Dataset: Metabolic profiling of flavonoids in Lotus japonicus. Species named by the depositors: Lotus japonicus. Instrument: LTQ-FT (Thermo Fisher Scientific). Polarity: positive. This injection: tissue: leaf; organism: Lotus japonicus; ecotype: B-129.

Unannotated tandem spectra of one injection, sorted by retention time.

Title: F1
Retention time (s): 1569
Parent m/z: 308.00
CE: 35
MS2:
174.91 | 14
201.90 | 40
207.95 | 10
208.93 | 12
243.96 | 100
244.99 | 29
265.82 | 74
266.90 | 11
279.91 | 99
280.90 | 10
$$$$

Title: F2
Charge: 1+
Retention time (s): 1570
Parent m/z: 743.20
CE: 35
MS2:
287.00 | 34
448.96 | 100
553.36 | 3
580.87 | 4
582.09 | 3
610.88 | 52
611.82 | 5
697.17 | 3
699.49 | 4
720.49 | 3
$$$$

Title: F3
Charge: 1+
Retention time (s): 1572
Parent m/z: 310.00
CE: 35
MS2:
201.73 | 12
201.93 | 11
203.87 | 18
243.91 | 27
244.97 | 19
245.93 | 59
246.95 | 14
267.86 | 55
280.96 | 12
281.92 | 100
$$$$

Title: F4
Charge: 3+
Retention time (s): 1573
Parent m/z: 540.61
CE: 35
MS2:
491.17 | 15
491.53 | 12
497.65 | 7
509.38 | 8
509.73 | 9
525.43 | 9
525.70 | 11
736.33 | 100
736.74 | 79
737.27 | 32
$$$$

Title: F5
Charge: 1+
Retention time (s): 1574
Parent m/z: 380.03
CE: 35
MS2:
309.93 | 13
310.91 | 42
311.86 | 100
312.84 | 13
363.01 | 3
$$$$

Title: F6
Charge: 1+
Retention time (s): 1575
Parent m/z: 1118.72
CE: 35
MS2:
665.06 | 27
1030.33 | 23
1054.15 | 25
1057.31 | 35
1061.49 | 32
1075.23 | 27
1082.69 | 31
1094.14 | 45
1099.13 | 23
1101.52 | 100
$$$$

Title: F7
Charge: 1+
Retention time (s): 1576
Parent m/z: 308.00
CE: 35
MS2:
174.91 | 11
201.83 | 34
208.01 | 9
208.88 | 11
209.08 | 10
243.91 | 96
245.00 | 24
265.82 | 69
279.91 | 100
280.91 | 12
$$$$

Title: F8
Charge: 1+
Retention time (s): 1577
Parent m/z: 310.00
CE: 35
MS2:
201.86 | 17
203.90 | 25
243.92 | 38
244.95 | 25
245.98 | 84
246.91 | 23
267.84 | 79
280.98 | 12
281.91 | 100
282.95 | 16
$$$$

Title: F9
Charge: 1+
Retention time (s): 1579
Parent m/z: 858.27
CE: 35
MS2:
287.00 | 4
408.05 | 4
426.00 | 100
427.06 | 16
432.86 | 5
837.36 | 4
837.80 | 7
838.20 | 7
839.00 | 5
841.18 | 5
$$$$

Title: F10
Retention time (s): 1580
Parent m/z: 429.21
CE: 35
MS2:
411.18 | 100
412.15 | 20
$$$$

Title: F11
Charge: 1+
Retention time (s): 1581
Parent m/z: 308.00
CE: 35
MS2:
174.87 | 13
201.86 | 31
207.96 | 10
208.94 | 11
243.93 | 92
245.01 | 23
265.86 | 59
266.86 | 9
279.98 | 100
280.91 | 14
$$$$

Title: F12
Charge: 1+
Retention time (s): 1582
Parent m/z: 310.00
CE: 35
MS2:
201.91 | 14
203.91 | 25
243.99 | 42
244.98 | 23
245.99 | 81
246.92 | 21
267.83 | 76
280.99 | 13
281.94 | 100
282.96 | 13
$$$$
